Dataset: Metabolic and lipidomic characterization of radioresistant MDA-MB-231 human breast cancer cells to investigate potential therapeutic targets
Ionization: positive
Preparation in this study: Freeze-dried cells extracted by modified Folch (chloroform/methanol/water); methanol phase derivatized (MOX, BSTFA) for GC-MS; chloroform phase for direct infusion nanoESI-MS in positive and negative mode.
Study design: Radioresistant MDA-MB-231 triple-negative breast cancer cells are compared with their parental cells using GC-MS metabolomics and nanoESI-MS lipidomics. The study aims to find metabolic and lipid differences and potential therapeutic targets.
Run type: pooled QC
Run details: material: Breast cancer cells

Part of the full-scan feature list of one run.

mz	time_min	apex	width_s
599.1	0.58	2.0e4	2
687.0	0.58	1.8e4	11
718.8	0.58	2.9e4	1
1036.6	0.58	2.6e4	7
944.1	0.58	2.0e4	9
1042.5	0.58	1.8e4	3
805.0	0.58	3.5e4	9
688.0	0.58	2.3e4	3
703.6	0.58	2.2e4	5
1033.6	0.58	2.0e4	9
1170.4	0.58	1.7e4	4
611.3	0.58	3.3e4	2
609.1	0.58	3.2e4	1
720.0	0.58	3.2e4	1
796.6	0.58	3.1e4	1
593.9	0.58	2.5e4	6
762.8	0.58	2.4e4	2
833.0	0.58	2.3e4	4
811.6	0.58	2.3e4	15
813.3	0.58	2.0e4	2
1169.0	0.58	2.2e4	2
615.4	0.58	1.9e4	2
794.2	0.58	1.8e4	3
564.6	0.58	1.8e4	1
1038.1	0.58	1.8e4	3
1043.5	0.58	1.7e4	2
800.0	0.59	3.1e4	3
774.6	0.59	2.7e4	2
806.9	0.59	2.4e4	5
825.7	0.59	2.2e4	6
894.8	0.59	2.1e4	7
772.8	0.59	2.1e4	4
778.7	0.59	2.0e4	2
792.1	0.59	1.8e4	5
775.1	0.59	2.1e4	4
805.7	0.59	2.1e4	8
780.4	0.59	1.9e4	5
687.1	0.59	1.9e4	7
815.0	0.59	3.2e4	9
608.1	0.59	2.8e4	9
812.6	0.59	2.4e4	2
626.5	0.59	2.4e4	4
562.7	0.59	2.3e4	4
809.8	0.59	2.0e4	2
748.0	0.59	2.0e4	9
643.2	0.59	1.9e4	4
591.4	0.59	1.8e4	2
523.3	0.59	1.8e4	3
596.5	0.59	1.7e4	1
784.9	0.59	3.3e4	10
615.1	0.59	2.6e4	4
616.7	0.59	2.3e4	6
671.7	0.59	2.2e4	1
577.6	0.59	2.1e4	2
834.0	0.59	2.1e4	6
623.6	0.59	1.8e4	4
680.2	0.59	1.8e4	5
1039.7	0.59	1.8e4	2
609.0	0.59	3.5e4	10
782.6	0.59	3.4e4	9
808.6	0.59	2.5e4	5
522.5	0.59	2.3e4	8
504.7	0.59	2.3e4	4
707.9	0.59	2.2e4	2
783.2	0.59	2.2e4	2
596.9	0.59	2.0e4	3
773.8	0.59	1.8e4	2
1033.2	0.59	1.8e4	7
784.4	0.60	3.3e4	7
768.5	0.60	2.6e4	5
824.2	0.60	2.2e4	12
614.0	0.60	1.7e4	4
986.3	0.60	3.1e4	3
641.5	0.60	2.1e4	7
564.1	0.60	3.0e4	6
797.3	0.60	2.2e4	3
724.5	0.60	1.7e4	1
746.5	0.60	3.7e4	6
718.4	0.60	2.7e4	10
985.2	0.60	2.4e4	1
678.4	0.60	2.0e4	1
829.2	0.60	1.8e4	4
1045.0	0.60	1.8e4	1
999.0	0.60	2.1e4	1
806.3	0.60	1.9e4	8
612.0	0.61	2.9e4	4
533.2	0.61	1.9e4	4
790.5	0.61	3.0e4	9
670.8	0.61	2.1e4	2
754.4	0.61	1.8e4	3
834.8	0.61	2.6e4	8
598.9	0.61	2.1e4	4
747.5	0.61	2.5e4	4
1035.2	0.61	2.5e4	4
684.2	0.61	2.4e4	12
704.4	0.61	2.5e4	9
986.2	0.61	2.3e4	6
504.5	0.61	2.1e4	13
480.6	0.61	1.8e4	3
776.5	0.61	1.8e4	4
594.2	0.62	3.0e4	2
704.7	0.62	2.8e4	5
1035.1	0.62	2.4e4	10
813.5	0.62	2.1e4	4
744.5	0.62	2.0e4	6
776.9	0.62	1.8e4	5
1057.2	0.62	1.7e4	2
816.5	0.62	3.1e4	5
1037.8	0.62	2.4e4	4
826.3	0.62	2.1e4	4
1039.2	0.62	1.7e4	4
734.6	0.62	3.0e4	6
796.9	0.62	2.2e4	6
719.9	0.62	2.2e4	2
808.4	0.62	2.2e4	4
607.6	0.62	2.1e4	5
774.1	0.62	2.1e4	5
796.1	0.62	1.9e4	1
608.7	0.62	3.1e4	0
985.4	0.62	2.6e4	3
721.5	0.62	2.5e4	2
809.4	0.62	2.5e4	13
933.5	0.62	2.3e4	3
783.5	0.62	2.1e4	7
594.6	0.62	3.4e4	4
579.5	0.62	2.7e4	3
833.9	0.62	2.5e4	5
706.5	0.62	2.5e4	7
734.9	0.62	2.2e4	1
835.2	0.62	2.1e4	3
794.5	0.62	2.0e4	12
684.4	0.62	2.0e4	1
537.1	0.62	1.9e4	8
686.4	0.62	1.9e4	1
676.2	0.62	1.9e4	4
1058.4	0.62	1.8e4	2
592.8	0.63	3.4e4	4
598.6	0.63	2.7e4	3
816.2	0.63	2.6e4	6
626.5	0.63	2.0e4	1
766.6	0.63	1.9e4	3
467.0	0.63	1.9e4	1
639.1	0.63	1.9e4	3
811.7	0.63	1.9e4	5
1169.6	0.63	1.8e4	1
782.9	0.63	2.4e4	1
773.1	0.63	1.8e4	2
766.4	0.63	1.8e4	5
1014.4	0.63	3.1e4	9
896.1	0.63	2.6e4	5
625.8	0.63	2.1e4	11
703.1	0.63	1.9e4	4
1041.8	0.63	1.9e4	1
984.7	0.63	1.8e4	3
1056.5	0.63	2.0e4	2
617.0	0.63	1.8e4	4
734.3	0.64	2.3e4	3
1168.2	0.64	2.2e4	3
1034.1	0.64	2.1e4	4
812.3	0.64	1.8e4	4
613.0	0.64	3.2e4	10
685.1	0.64	2.5e4	15
592.3	0.64	2.3e4	1
826.1	0.64	2.0e4	5
562.6	0.64	1.9e4	2
821.5	0.64	1.8e4	4
1073.0	0.64	1.8e4	1
592.9	0.64	3.2e4	7
894.9	0.64	2.3e4	6
823.1	0.64	2.2e4	9
520.6	0.64	1.9e4	1
777.6	0.64	1.8e4	3
691.4	0.64	2.9e4	1
600.6	0.64	2.0e4	13
795.1	0.64	1.9e4	2
782.2	0.64	1.9e4	3
1019.6	0.64	1.8e4	2
1015.6	0.64	1.7e4	3
627.2	0.64	2.6e4	12
522.7	0.64	2.4e4	17
772.5	0.64	2.1e4	10
600.8	0.64	1.8e4	9
704.8	0.64	1.8e4	3
606.3	0.64	1.7e4	3
721.2	0.65	2.1e4	1
608.8	0.65	3.6e4	5
508.6	0.65	3.4e4	6
774.3	0.65	2.0e4	4
804.6	0.65	3.4e4	3
824.7	0.65	2.8e4	3
485.0	0.65	2.0e4	4
1044.1	0.65	2.0e4	3
795.9	0.65	1.9e4	4
628.1	0.65	1.8e4	3
806.5	0.65	1.8e4	3
643.3	0.65	1.7e4	3
817.7	0.65	3.4e4	6
805.2	0.65	3.1e4	8
831.9	0.65	2.6e4	9
798.9	0.65	2.3e4	18
